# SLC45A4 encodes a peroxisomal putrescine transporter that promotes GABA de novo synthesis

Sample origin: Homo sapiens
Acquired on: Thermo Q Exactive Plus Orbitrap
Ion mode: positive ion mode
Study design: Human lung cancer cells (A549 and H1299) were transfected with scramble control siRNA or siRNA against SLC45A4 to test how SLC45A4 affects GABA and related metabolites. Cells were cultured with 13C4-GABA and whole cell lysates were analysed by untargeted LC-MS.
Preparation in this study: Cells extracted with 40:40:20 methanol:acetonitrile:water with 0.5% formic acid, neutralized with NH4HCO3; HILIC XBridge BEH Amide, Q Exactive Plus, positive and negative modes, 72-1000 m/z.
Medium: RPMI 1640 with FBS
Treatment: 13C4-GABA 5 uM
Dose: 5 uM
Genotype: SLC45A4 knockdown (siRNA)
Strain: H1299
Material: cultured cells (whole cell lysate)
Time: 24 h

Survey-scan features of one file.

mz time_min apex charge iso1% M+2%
175.001 2.30 1.6e5 - - -
247.003 2.30 1.4e5 - - -
223.008 2.30 1.3e5 - - -
225.997 2.30 4.9e4 - - -
296.206 2.30 3.8e4 - - -
322.989 2.30 7.6e4 - - -
97.992 2.30 5.2e4 - - -
208.024 2.30 3.8e4 - - -
147.076 2.30 3.6e4 - - -
270.278 2.30 3.4e4 - - -
379.993 2.31 1.2e5 - - -
230.175 2.31 5.0e4 - - -
263.984 2.31 5.0e4 - - -
404.992 2.31 4.3e4 - - -
363.227 2.32 3.4e4 - - -
420.970 2.32 1.0e5 - - -
205.998 2.32 4.3e4 - - -
296.956 2.32 4.2e4 - - -
324.216 2.32 3.1e4 - - -
535.882 2.34 5.0e4 - - -
102.055 2.34 3.1e4 - - -
260.044 2.35 4.9e4 - - -
240.999 2.35 3.4e4 - - -
322.005 2.35 3.6e4 - - -
329.243 2.36 4.8e4 - - -
316.001 2.37 3.6e4 - - -
97.076 2.38 1.2e5 - - -
356.989 2.38 4.1e4 - - -
198.989 2.38 1.6e5 - - -
408.285 2.38 3.1e4 - - -
201.996 2.39 3.2e4 - - -
226.047 2.41 3.1e4 - - -
243.083 2.41 3.1e4 - - -
339.017 2.41 2.5e5 - - -
202.180 2.42 1.2e5 - - -
158.996 2.42 1.1e5 - - -
107.967 2.42 8.9e4 - - -
286.248 2.44 3.2e4 - - -
227.069 2.44 3.9e4 - - -
218.033 2.45 2.1e5 - - -
139.018 2.45 7.0e4 - - -
569.936 2.45 6.2e4 - - -
89.108 2.45 4.6e4 - - -
401.206 2.45 5.1e4 - - -
233.078 2.46 7.0e4 - - -
167.055 2.47 4.8e4 - - -
186.043 2.47 4.4e4 - - -
132.065 2.48 3.1e4 - - -
242.052 2.48 1.1e5 - - -
256.964 2.48 7.7e4 - - -
455.979 2.48 4.7e4 - - -
224.979 2.49 1.6e5 - - -
555.907 2.49 1.0e5 - - -
162.907 2.49 7.2e4 - - -
171.084 2.49 6.3e4 - - -
496.956 2.49 5.1e4 - - -
158.972 2.50 5.1e4 - - -
339.970 2.50 3.2e4 - - -
423.944 2.50 3.1e4 - - -
341.941 2.51 4.5e4 - - -
200.033 2.52 1.4e5 - - -
265.955 2.52 1.0e5 - - -
152.070 2.52 4.0e4 - - -
184.056 2.53 4.0e4 - - -
241.010 2.53 3.6e4 - - -
336.310 2.53 5.2e4 - - -
159.007 2.53 3.8e4 - - -
130.123 2.54 3.3e4 - - -
413.265 2.54 3.2e4 - - -
323.039 2.54 1.2e5 - - -
237.944 2.55 3.1e4 - - -
364.016 2.57 5.4e4 - - -
341.991 2.58 4.4e4 - - -
320.895 2.59 4.8e4 - - -
247.154 2.59 3.1e4 - - -
198.148 2.62 3.2e4 - - -
340.996 2.64 8.2e4 - - -
279.919 2.65 1.1e5 - - -
177.007 2.65 5.4e4 - - -
225.196 2.66 3.3e4 - - -
136.062 2.67 1.2e5 - - -
150.055 2.67 4.4e4 - - -
440.002 2.67 3.7e4 - - -
229.235 2.67 3.2e4 - - -
168.065 2.68 1.3e5 - - -
255.980 2.70 1.2e5 - - -
157.083 2.71 5.2e4 - - -
213.970 2.71 4.4e4 - - -
297.006 2.72 8.5e4 - - -
254.996 2.73 3.9e4 - - -
382.968 2.74 5.1e4 - - -
239.665 2.74 4.9e4 - - -
208.075 2.75 4.2e4 - - -
94.101 2.75 3.2e4 - - -
282.894 2.76 4.2e4 - - -
292.284 2.79 4.0e4 - - -
266.196 2.79 3.1e4 - - -
175.985 2.81 4.1e4 - - -
262.164 2.81 3.6e4 - - -
247.154 2.81 3.2e4 - - -
204.016 2.84 5.6e4 - - -
249.999 2.84 5.0e4 - - -
135.080 2.84 3.3e4 - - -
315.963 2.85 4.9e4 - - -
202.013 2.86 3.2e4 - - -
572.933 2.86 6.1e4 - - -
324.216 2.86 3.2e4 - - -
268.103 2.87 1.8e5 - - -
116.986 2.87 3.6e4 - - -
188.092 2.87 3.3e4 - - -
213.159 2.88 5.0e4 - - -
193.002 2.88 3.3e4 - - -
84.064 2.89 3.1e4 - - -
389.214 2.90 5.1e4 - - -
196.118 2.91 3.4e4 - - -
340.020 2.91 3.1e4 - - -
225.029 2.92 1.9e5 - - -
168.025 2.92 4.0e4 - - -
238.165 2.92 3.6e4 - - -
133.101 2.92 3.3e4 - - -
137.046 2.93 7.6e4 - - -
282.013 2.93 8.9e4 - - -
396.932 2.93 4.3e4 - - -
258.169 2.93 3.5e4 - - -
182.009 2.93 3.4e4 - - -
355.905 2.93 3.1e4 - - -
142.035 2.95 1.3e5 - - -
112.979 2.95 5.5e4 - - -
325.019 2.95 3.9e4 - - -
214.987 2.97 1.0e5 - - -
142.976 2.97 3.5e4 - - -
240.002 2.97 4.4e4 - - -
202.056 2.98 6.4e4 - - -
141.983 2.98 4.6e4 - - -
197.992 2.98 3.7e4 - - -
201.996 2.98 3.5e4 - - -
184.045 2.99 2.3e5 1 11 -
114.066 3.00 2.2e5 - - -
280.953 3.00 1.6e5 - - -
159.015 3.00 4.3e4 - - -
116.107 3.01 1.2e5 - - -
239.018 3.01 8.9e4 - - -
282.932 3.01 8.8e4 - - -
238.943 3.01 7.9e4 - - -
299.970 3.01 9.8e4 - - -
286.248 3.01 3.6e4 - - -
196.154 3.02 2.2e5 - - -
225.072 3.02 1.9e5 - - -
296.242 3.04 4.6e4 - - -
209.052 3.04 3.1e4 - - -
281.029 3.04 9.3e4 - - -
279.969 3.04 5.2e4 - - -
266.955 3.04 3.6e4 - - -
168.052 3.05 3.8e4 - - -
125.025 3.05 3.5e4 - - -
184.133 3.07 3.3e4 - - -
121.040 3.07 3.2e4 - - -
436.341 3.08 8.4e4 - - -
238.937 3.08 5.0e4 - - -
538.880 3.08 4.9e4 - - -
139.050 3.09 9.0e4 - - -
314.922 3.09 3.5e4 - - -
256.984 3.09 4.7e4 - - -
203.091 3.10 5.2e4 - - -
255.875 3.10 3.8e4 - - -
197.960 3.11 2.0e5 - - -
331.904 3.11 5.1e4 - - -
333.901 3.11 3.4e4 - - -
298.995 3.11 9.2e4 - - -
199.957 3.11 6.2e4 - - -
256.909 3.11 5.1e4 - - -
238.987 3.11 4.9e4 - - -
231.874 3.12 9.0e4 - - -
297.935 3.12 8.1e4 - - -
233.871 3.12 7.7e4 - - -
190.848 3.12 4.7e4 - - -
192.845 3.12 4.2e4 - - -
214.942 3.12 2.4e5 - - -
314.972 3.12 1.8e5 - - -
175.913 3.12 1.4e5 - - -
216.939 3.12 1.4e5 - - -
80.948 3.12 1.0e5 - - -
273.946 3.12 8.1e4 - - -
316.970 3.12 5.9e4 - - -
274.951 3.12 5.4e4 - - -
209.153 3.12 4.4e4 - - -
309.857 3.12 4.1e4 - - -
307.860 3.12 3.7e4 - - -
358.200 3.12 3.3e4 - - -
218.936 3.12 3.2e4 - - -
153.090 3.12 3.1e4 - - -
173.916 3.13 2.1e5 - - -
326.839 3.13 5.3e4 - - -
310.862 3.13 4.5e4 - - -
324.842 3.13 4.4e4 - - -
276.948 3.13 4.2e4 - - -
308.865 3.13 4.0e4 - - -
328.836 3.13 3.9e4 - - -
185.080 3.13 3.6e4 - - -
290.928 3.14 1.4e5 1 25 67
198.965 3.14 8.2e4 - - -
266.884 3.14 5.9e4 - - -
132.984 3.14 5.8e4 - - -
200.962 3.14 5.1e4 - - -
268.880 3.14 4.3e4 - - -
252.903 3.14 4.0e4 - - -
250.906 3.14 3.5e4 - - -
82.945 3.14 3.4e4 - - -
209.987 3.14 2.5e5 - - -
174.010 3.14 4.9e4 - - -
716.022 3.14 4.0e4 - - -
293.929 3.14 3.5e4 - - -
170.957 3.15 1.7e5 - - -
320.341 3.15 3.6e4 - - -
211.984 3.16 1.7e5 - - -
718.020 3.16 3.8e4 - - -
174.994 3.16 1.2e5 - - -
720.017 3.16 3.5e4 - - -
213.981 3.16 3.4e4 - - -
247.092 3.17 3.5e4 - - -
200.008 3.18 1.9e5 - - -
186.971 3.19 4.5e4 - - -
246.169 3.21 2.0e5 1 11 -
121.148 3.21 5.3e4 - - -
177.043 3.24 6.2e4 - - -
285.046 3.24 6.0e4 - - -
393.049 3.25 4.6e4 - - -
340.046 3.26 1.8e5 - - -
710.069 3.26 4.2e4 - - -
552.059 3.26 4.0e4 - - -
448.050 3.26 3.7e4 - - -
718.056 3.26 3.3e4 - - -
444.056 3.27 6.4e4 - - -
154.645 3.27 5.2e4 - - -
553.057 3.27 4.7e4 - - -
179.040 3.27 5.9e4 - - -
446.053 3.27 5.8e4 - - -
287.043 3.27 3.7e4 - - -
336.052 3.28 1.2e5 - - -
259.103 3.28 4.5e4 - - -
391.053 3.28 4.4e4 - - -
554.056 3.28 3.6e4 - - -
338.049 3.29 2.4e5 - - -
719.056 3.29 1.9e5 - - -
707.074 3.29 9.8e4 - - -
721.053 3.29 6.1e4 - - -
342.043 3.30 8.4e4 - - -
283.049 3.30 4.5e4 - - -
716.059 3.32 6.4e4 - - -
176.991 3.33 4.2e4 - - -
551.060 3.37 3.3e4 - - -
112.051 3.43 3.9e4 - - -
170.993 3.44 3.3e4 - - -
188.968 3.44 3.2e4 - - -
115.957 3.46 1.5e5 - - -
152.983 3.46 7.8e4 - - -
124.039 3.47 4.2e4 - - -
173.128 3.49 3.3e4 - - -
720.017 3.50 3.2e4 - - -
117.955 3.51 5.0e4 - - -
196.007 3.53 1.1e5 - - -
172.955 3.53 3.3e4 - - -
184.030 3.53 3.3e4 - - -
194.009 3.53 1.3e5 - - -
273.167 3.53 7.2e4 - - -
154.980 3.54 6.6e4 - - -
718.020 3.54 3.7e4 - - -
252.903 3.56 3.8e4 - - -
168.960 3.57 2.5e5 - - -
198.965 3.57 6.9e4 - - -
200.962 3.57 5.6e4 - - -
266.884 3.57 5.2e4 - - -
174.957 3.57 4.7e4 - - -
293.929 3.57 3.3e4 - - -
314.867 3.57 3.2e4 - - -
250.906 3.58 3.5e4 - - -
170.117 3.59 6.9e4 - - -
268.880 3.59 4.9e4 - - -
215.983 3.59 4.1e4 - - -
82.945 3.59 3.6e4 - - -
308.865 3.59 3.4e4 - - -
291.933 3.59 3.3e4 - - -
245.995 3.60 5.0e4 - - -
80.948 3.61 8.3e4 - - -
326.839 3.61 5.2e4 - - -
152.057 3.61 3.5e4 - - -
290.928 3.61 1.4e5 - - -
292.925 3.61 9.4e4 - - -
338.341 3.62 1.8e5 1 27 -
216.945 3.62 4.4e4 - - -
276.948 3.62 4.0e4 - - -
142.086 3.62 3.3e4 - - -
227.183 3.62 3.3e4 - - -
222.112 3.62 3.1e4 - - -
256.909 3.63 5.1e4 - - -
310.862 3.63 4.4e4 - - -
153.090 3.63 3.8e4 - - -
214.942 3.63 1.9e5 - - -
229.199 3.63 4.6e4 - - -
324.842 3.63 3.9e4 - - -
383.399 3.63 3.5e4 - - -
204.968 3.64 9.1e4 - - -
211.096 3.64 5.8e4 - - -
274.950 3.64 5.6e4 - - -
221.900 3.64 4.5e4 - - -
240.144 3.64 3.6e4 - - -
358.200 3.64 3.3e4 - - -
175.913 3.65 1.2e5 - - -
262.927 3.65 3.4e4 - - -
173.916 3.66 1.8e5 - - -
307.860 3.66 3.7e4 - - -
192.845 3.66 3.4e4 - - -
314.972 3.67 1.7e5 1 12 33
161.110 3.67 5.1e4 - - -
401.206 3.67 4.0e4 - - -
309.857 3.67 3.2e4 - - -
216.939 3.68 1.3e5 - - -
273.946 3.68 7.3e4 - - -
157.076 3.68 3.3e4 - - -
231.874 3.68 6.4e4 - - -
188.070 3.69 1.2e5 - - -
233.871 3.69 6.1e4 - - -
199.957 3.69 5.4e4 - - -
190.848 3.69 3.6e4 - - -
197.960 3.69 1.7e5 - - -
180.950 3.69 4.0e4 - - -
324.201 3.69 3.1e4 - - -
194.153 3.69 3.1e4 - - -
193.001 3.70 3.4e4 - - -
140.037 3.71 1.8e5 - - -
303.065 3.71 3.6e4 - - -
142.037 3.72 2.1e5 - - -
444.379 3.72 8.0e4 - - -
275.080 3.72 3.8e4 - - -
269.087 3.72 3.1e4 - - -
311.031 3.72 3.8e4 - - -
404.957 3.72 3.4e4 - - -
137.046 3.73 3.5e4 - - -
299.932 3.73 3.4e4 - - -
272.079 3.74 1.4e5 - - -
419.274 3.74 1.2e5 - - -
412.070 3.74 6.4e4 - - -
185.164 3.74 4.8e4 - - -
331.128 3.74 2.2e5 1 15 -
297.935 3.75 8.7e4 - - -
215.125 3.77 1.1e5 - - -
371.043 3.77 6.2e4 - - -
300.992 3.77 3.7e4 - - -
238.987 3.77 4.3e4 - - -
180.950 3.78 3.9e4 - - -
298.995 3.79 9.7e4 - - -
214.180 3.80 3.3e4 - - -
173.078 3.80 1.4e5 - - -
98.072 3.80 4.2e4 - - -
331.905 3.80 3.5e4 - - -
112.979 3.81 4.9e4 - - -
256.984 3.83 5.2e4 - - -
143.995 3.84 1.1e5 - - -
363.227 3.85 3.1e4 - - -
175.001 3.88 1.1e5 - - -
233.078 3.88 5.7e4 - - -
239.088 3.88 3.3e4 - - -
103.055 3.88 3.2e4 - - -
159.970 3.88 5.3e4 - - -
255.875 3.88 3.6e4 - - -
242.052 3.89 8.8e4 - - -
176.996 3.89 4.8e4 - - -
264.054 3.90 9.1e4 - - -
83.050 3.91 3.2e4 - - -
202.994 3.92 1.2e5 - - -
139.018 3.92 5.7e4 - - -
167.089 3.93 2.0e5 - - -
183.032 3.93 5.4e4 - - -
121.084 3.93 3.6e4 - - -
355.949 3.94 3.3e4 - - -
166.054 3.96 1.6e5 - - -
199.135 3.96 1.7e5 - - -
157.974 3.96 1.4e5 - - -
163.968 3.96 9.2e4 - - -
208.075 3.96 3.7e4 - - -
184.045 3.97 2.3e5 - - -
141.005 3.97 2.0e5 - - -
103.062 3.97 7.3e4 - - -
141.998 3.97 3.6e4 - - -
125.025 3.97 3.6e4 - - -
116.986 3.97 3.2e4 - - -
578.904 3.98 1.6e5 - - -
201.026 3.98 1.2e5 - - -
183.024 3.98 9.4e4 - - -
158.996 3.98 9.2e4 - - -
535.882 3.98 6.7e4 - - -
204.016 3.98 4.6e4 - - -
158.972 3.98 4.1e4 - - -
186.043 3.98 3.9e4 - - -
175.985 3.98 3.2e4 - - -
552.909 3.98 1.5e5 1 17 -
227.069 3.98 3.7e4 - - -
130.086 3.99 8.8e4 - - -
202.056 3.99 6.1e4 - - -
104.993 3.99 2.1e5 - - -
